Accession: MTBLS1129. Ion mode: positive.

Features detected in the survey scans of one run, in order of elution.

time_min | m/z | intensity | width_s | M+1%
5.83 | 258.278 | 6.0e3 | 3 | -
5.83 | 219.896 | 2.7e3 | 21 | -
5.84 | 304.301 | 6.8e3 | 3 | 23
5.84 | 322.293 | 3.8e3 | 3 | -
5.85 | 277.236 | 7.6e3 | 4 | 14
5.85 | 302.213 | 3.7e3 | 1 | -
5.86 | 321.264 | 1.8e4 | 3 | -
5.86 | 325.197 | 4.0e3 | 3 | -
5.87 | 344.250 | 4.3e3 | 3 | 17
5.87 | 511.155 | 1.3e4 | 4 | 24
5.87 | 527.131 | 7.3e3 | 4 | 25
5.87 | 282.907 | 4.4e3 | 6 | -
5.87 | 256.299 | 4.2e3 | 3 | -
5.87 | 217.104 | 3.0e3 | 4 | -
5.88 | 473.198 | 3.5e3 | 3 | -
5.88 | 337.273 | 1.1e4 | 4 | 25
5.88 | 258.623 | 2.9e3 | 4 | -
5.89 | 302.305 | 1.6e4 | 3 | 19
5.89 | 284.295 | 5.0e3 | 2 | 19
5.89 | 257.979 | 3.7e3 | 2 | -
5.89 | 500.274 | 3.3e3 | 1 | 33
5.89 | 225.908 | 2.8e3 | 3 | -
5.90 | 415.353 | 1.7e4 | 3 | 23
5.91 | 542.320 | 1.2e4 | 3 | 26
5.91 | 321.623 | 4.0e3 | 3 | 41
5.91 | 543.330 | 2.8e3 | 4 | -
5.91 | 604.290 | 6.6e3 | 3 | 33
5.92 | 256.954 | 3.2e3 | 9 | -
5.92 | 544.339 | 1.7e4 | 3 | 27
5.92 | 790.557 | 2.7e3 | 21 | -
5.93 | 291.196 | 4.0e3 | 3 | -
5.93 | 291.650 | 3.7e3 | 3 | 40
5.93 | 440.279 | 1.1e4 | 4 | 20
5.94 | 440.274 | 9.8e3 | 4 | 22
5.94 | 225.911 | 3.2e3 | 7 | -
5.95 | 81.521 | 1.9e4 | 119 | -
5.95 | 442.354 | 8.9e3 | 4 | 24
5.95 | 61.008 | 5.9e3 | 121 | -
5.95 | 269.643 | 2.9e3 | 3 | -
5.96 | 260.641 | 1.5e4 | 3 | 27
5.96 | 566.277 | 5.6e3 | 3 | 30
5.96 | 302.616 | 4.1e3 | 3 | -
5.96 | 260.638 | 1.4e4 | 2 | 30
5.97 | 635.251 | 5.9e3 | 3 | 25
5.97 | 619.280 | 4.0e3 | 3 | 26
5.97 | 570.281 | 3.8e3 | 2 | 34
5.97 | 503.186 | 3.6e3 | 3 | -
5.97 | 579.292 | 6.4e3 | 4 | 26
5.98 | 548.272 | 3.0e3 | 3 | 38
5.98 | 303.647 | 1.4e4 | 4 | 32
5.98 | 659.249 | 7.7e3 | 4 | 30
5.98 | 302.213 | 4.3e3 | 4 | 22
5.99 | 603.293 | 1.4e4 | 4 | -
5.99 | 643.281 | 7.1e3 | 3 | 33
5.99 | 652.293 | 2.7e3 | 4 | 38
5.99 | 584.228 | 2.6e3 | 4 | -
5.99 | 337.274 | 1.9e4 | 4 | 20
5.99 | 460.281 | 1.4e4 | 4 | 24
5.99 | 361.273 | 5.0e3 | 4 | -
5.99 | 524.275 | 4.9e3 | 3 | -
5.99 | 300.600 | 4.2e3 | 4 | -
5.99 | 540.235 | 3.9e3 | 2 | -
5.99 | 546.275 | 3.2e3 | 1 | -
6.00 | 590.321 | 1.3e4 | 3 | 28
6.00 | 478.515 | 1.3e4 | 3 | -
6.00 | 279.092 | 1.1e4 | 258 | -
6.00 | 455.185 | 8.7e3 | 4 | 26
6.00 | 457.223 | 3.8e3 | 4 | 44
6.00 | 277.597 | 3.2e3 | 4 | -
6.00 | 496.212 | 3.1e3 | 4 | -
6.01 | 508.337 | 4.8e3 | 4 | -
6.01 | 250.634 | 3.9e3 | 4 | -
6.01 | 318.879 | 8.9e3 | 2 | -
6.01 | 101.950 | 8.4e3 | 1 | -
6.01 | 231.907 | 7.0e3 | 36 | -
6.01 | 331.113 | 6.5e3 | 1 | -
6.01 | 132.055 | 2.8e3 | 1 | -
6.02 | 457.398 | 1.6e4 | 3 | 24
6.02 | 518.289 | 9.0e3 | 3 | 56
6.02 | 319.192 | 3.9e3 | 4 | 21
6.02 | 530.290 | 3.4e3 | 3 | 56
6.02 | 582.298 | 2.7e3 | 3 | -
6.02 | 539.312 | 1.8e4 | 3 | 59
6.02 | 621.282 | 1.7e4 | 3 | 25
6.02 | 558.293 | 1.6e4 | 3 | 22
6.02 | 459.354 | 1.4e4 | 4 | -
6.02 | 483.248 | 1.4e4 | 2 | -
6.02 | 627.294 | 1.1e4 | 3 | -
6.02 | 542.558 | 9.1e3 | 2 | -
6.02 | 313.635 | 9.0e3 | 4 | 41
6.02 | 628.294 | 8.2e3 | 3 | 21
6.02 | 330.121 | 7.6e3 | 4 | -
6.02 | 520.869 | 6.9e3 | 2 | -
6.02 | 550.303 | 3.9e3 | 3 | 53
6.02 | 626.271 | 3.4e3 | 4 | -
6.02 | 308.623 | 3.1e3 | 4 | -
6.02 | 240.099 | 3.0e3 | 3 | -
6.03 | 271.660 | 1.8e4 | 4 | 43
6.03 | 292.149 | 7.3e3 | 4 | -
6.03 | 588.313 | 7.1e3 | 4 | 39
6.03 | 551.313 | 4.8e3 | 2 | 69
6.03 | 330.616 | 4.0e3 | 3 | -
6.03 | 281.645 | 3.7e3 | 3 | -
6.03 | 327.079 | 3.5e3 | 4 | -
6.03 | 333.624 | 3.3e3 | 4 | 48
6.04 | 546.349 | 5.4e3 | 4 | 23
6.05 | 436.282 | 1.0e4 | 4 | -
6.05 | 82.014 | 3.3e3 | 3 | -
6.06 | 472.342 | 9.5e3 | 3 | 25
6.06 | 215.092 | 4.8e3 | 69 | -
6.06 | 282.903 | 4.0e3 | 8 | -
6.06 | 289.153 | 2.8e3 | 3 | -
6.06 | 313.233 | 2.8e3 | 9 | -
6.07 | 255.942 | 1.4e4 | 3 | -
6.09 | 627.534 | 3.1e3 | 12 | -
6.10 | 369.350 | 1.3e4 | 61 | -
6.10 | 217.104 | 3.4e3 | 2 | -
6.10 | 255.945 | 1.4e4 | 12 | -
6.10 | 330.337 | 9.3e3 | 3 | 22
6.10 | 488.274 | 3.3e3 | 6 | 26
6.10 | 500.276 | 3.1e3 | 4 | -
6.10 | 461.196 | 2.9e3 | 4 | -
6.11 | 252.623 | 3.6e3 | 4 | -
6.11 | 504.239 | 3.5e3 | 3 | -
6.11 | 256.954 | 3.5e3 | 4 | -
6.12 | 448.340 | 1.7e4 | 3 | 26
6.12 | 386.325 | 1.5e4 | 3 | 24
6.12 | 255.942 | 1.3e4 | 5 | -
6.12 | 82.017 | 3.5e3 | 4 | -
6.12 | 235.169 | 1.7e4 | 3 | 17
6.12 | 387.325 | 3.7e3 | 3 | -
6.12 | 149.081 | 3.3e3 | 30 | -
6.13 | 82.014 | 3.3e3 | 12 | -
6.13 | 125.086 | 3.0e3 | 28 | -
6.13 | 273.646 | 1.1e4 | 4 | -
6.13 | 528.308 | 6.4e3 | 3 | 28
6.13 | 592.287 | 3.3e3 | 3 | -
6.14 | 424.553 | 3.2e3 | 2 | -
6.15 | 476.274 | 1.7e4 | 3 | -
6.15 | 246.623 | 1.7e4 | 3 | 25
6.15 | 492.239 | 1.5e4 | 3 | 19
6.15 | 530.321 | 8.2e3 | 4 | 26
6.15 | 449.198 | 7.2e3 | 3 | 21
6.15 | 546.352 | 4.7e3 | 4 | 30
6.15 | 370.356 | 3.8e3 | 56 | -
6.15 | 538.242 | 3.7e3 | 4 | -
6.15 | 301.076 | 3.5e3 | 47 | -
6.15 | 446.323 | 3.3e3 | 3 | -
6.15 | 490.222 | 3.0e3 | 3 | 37
6.15 | 452.274 | 2.8e3 | 3 | -
6.15 | 570.353 | 1.9e4 | 3 | 27
6.15 | 546.359 | 5.0e3 | 4 | -
6.15 | 304.654 | 4.8e3 | 4 | 44
6.16 | 592.333 | 3.5e3 | 3 | -
6.16 | 279.233 | 1.9e4 | 4 | -
6.16 | 487.265 | 8.2e3 | 3 | 31
6.17 | 240.099 | 7.4e3 | 5 | -
6.17 | 286.310 | 6.5e3 | 4 | -
6.17 | 494.287 | 3.8e3 | 3 | 71
6.17 | 502.348 | 3.8e3 | 2 | -
6.17 | 268.301 | 2.9e3 | 3 | -
6.17 | 309.623 | 1.9e4 | 4 | 28
6.17 | 184.072 | 1.7e4 | 3 | -
6.17 | 597.279 | 1.2e4 | 3 | 30
6.17 | 534.296 | 1.0e4 | 3 | 24
6.17 | 515.312 | 8.7e3 | 3 | 54
6.17 | 603.296 | 8.1e3 | 3 | 37
6.17 | 478.325 | 7.1e3 | 2 | -
6.17 | 496.743 | 6.4e3 | 2 | -
6.17 | 301.634 | 6.3e3 | 4 | 41
6.17 | 268.660 | 6.3e3 | 2 | -
6.17 | 336.220 | 6.0e3 | 3 | -
6.17 | 564.316 | 5.9e3 | 4 | 36
6.17 | 459.246 | 5.9e3 | 3 | -
6.17 | 280.170 | 4.5e3 | 3 | 51
6.17 | 318.627 | 3.5e3 | 3 | -
6.17 | 258.133 | 3.3e3 | 6 | -
6.17 | 250.627 | 3.2e3 | 3 | -
6.18 | 276.650 | 9.8e3 | 4 | 31
6.18 | 457.275 | 5.9e3 | 3 | 22
6.18 | 340.321 | 3.2e3 | 4 | -
6.18 | 484.279 | 2.8e3 | 3 | -
6.18 | 268.656 | 5.7e3 | 4 | -
6.20 | 495.338 | 4.0e3 | 4 | 49
6.21 | 928.617 | 7.0e3 | 3 | 49
6.21 | 259.631 | 2.6e3 | 4 | -
6.21 | 473.327 | 7.9e3 | 3 | 52
6.21 | 522.354 | 3.3e3 | 5 | 33
6.21 | 475.804 | 3.1e3 | 3 | -
6.22 | 474.356 | 3.5e3 | 3 | 32
6.22 | 451.313 | 1.3e4 | 3 | 49
6.22 | 99.512 | 4.0e3 | 48 | -
6.22 | 889.544 | 3.9e3 | 4 | 49
6.22 | 82.018 | 3.3e3 | 3 | -
6.23 | 453.791 | 5.7e3 | 3 | -
6.23 | 442.801 | 5.7e3 | 3 | 51
6.23 | 845.520 | 1.2e4 | 3 | 46
6.23 | 420.786 | 5.5e3 | 4 | 49
6.24 | 504.307 | 1.7e4 | 3 | 24
6.24 | 429.300 | 9.1e3 | 3 | 42
